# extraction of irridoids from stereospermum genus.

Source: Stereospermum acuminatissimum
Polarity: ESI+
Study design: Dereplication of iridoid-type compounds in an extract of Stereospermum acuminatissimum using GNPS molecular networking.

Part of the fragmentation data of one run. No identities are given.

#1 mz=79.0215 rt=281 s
MZ | 44.9792 | 45.9882 | 46.9957 | 47.9669 | 51.0228 | 61.0108 | 62.0207 | 62.9906 | 63.9976 | 79.0206
I(rel) | 45 | 5 | 56 | 4 | 3 | 8 | 3 | 5 | 100 | 27

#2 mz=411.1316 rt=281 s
MZ | 134.9566 | 152.9670 | 255.1055 | 271.0969 | 291.1274 | 333.1169 | 335.1651 | 351.1282 | 352.1320 | 374.1411
I(rel) | 25 | 24 | 7 | 9 | 9 | 35 | 16 | 100 | 19 | 8

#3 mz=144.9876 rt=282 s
MZ | 46.9944 | 62.0171 | 97.0077 | 108.9579 | 121.0084 | 123.9917 | 130.9985 | 134.9194 | 139.0179 | 141.0141
I(rel) | 14 | 20 | 63 | 15 | 23 | 51 | 14 | 20 | 100 | 17

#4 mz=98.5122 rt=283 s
MZ | 55.9341 | 56.9658 | 63.9982 | 68.9553 | 77.9581 | 87.0039 | 90.9475 | 95.0094 | 96.0095 | 97.0090
I(rel) | 26 | 17 | 12 | 10 | 20 | 86 | 34 | 32 | 100 | 15

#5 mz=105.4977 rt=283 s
MZ | 44.9786 | 54.9373 | 55.9343 | 65.0058 | 73.0112 | 88.0340 | 90.0139 | 95.0105 | 97.0090 | 102.0036
I(rel) | 41 | 25 | 25 | 27 | 61 | 25 | 36 | 32 | 100 | 26

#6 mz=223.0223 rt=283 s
MZ | 97.0072 | 144.9869 | 145.0079 | 150.9517 | 163.0199 | 168.9625 | 177.0895 | 181.0291 | 181.9801 | 223.0204
I(rel) | 26 | 28 | 60 | 23 | 35 | 24 | 25 | 100 | 25 | 47

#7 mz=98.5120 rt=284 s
MZ | 55.9345 | 56.9652 | 68.9519 | 77.9883 | 86.0058 | 87.0036 | 90.0019 | 90.9485 | 96.0091 | 97.0068
I(rel) | 32 | 43 | 37 | 20 | 30 | 100 | 20 | 16 | 85 | 45

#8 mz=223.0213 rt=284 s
MZ | 97.0076 | 121.0071 | 134.9743 | 139.0190 | 144.9882 | 145.0089 | 163.0180 | 164.9757 | 181.0286 | 223.0229
I(rel) | 38 | 23 | 12 | 27 | 21 | 36 | 36 | 21 | 100 | 20

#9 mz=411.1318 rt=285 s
MZ | 134.9561 | 151.0748 | 152.9666 | 168.9616 | 196.9179 | 291.1261 | 333.1189 | 334.1189 | 351.1291 | 352.1333
I(rel) | 36 | 8 | 32 | 6 | 8 | 10 | 25 | 8 | 100 | 12

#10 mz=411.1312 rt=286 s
MZ | 107.0853 | 134.9560 | 152.9667 | 196.9176 | 271.0987 | 291.1290 | 333.1180 | 349.1348 | 351.1285 | 352.1289
I(rel) | 6 | 45 | 20 | 16 | 11 | 6 | 30 | 6 | 100 | 21

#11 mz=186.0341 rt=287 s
MZ | 97.0071 | 101.0181 | 102.9974 | 121.0074 | 134.9749 | 139.0181 | 143.9813 | 145.0074 | 163.0178 | 181.0284
I(rel) | 61 | 9 | 17 | 25 | 15 | 47 | 14 | 23 | 34 | 100

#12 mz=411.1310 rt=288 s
MZ | 132.9614 | 134.9564 | 152.9671 | 168.9613 | 271.0981 | 333.1179 | 351.1288 | 352.1315 | 353.1310 | 374.1438
I(rel) | 5 | 35 | 18 | 9 | 7 | 25 | 100 | 23 | 6 | 7
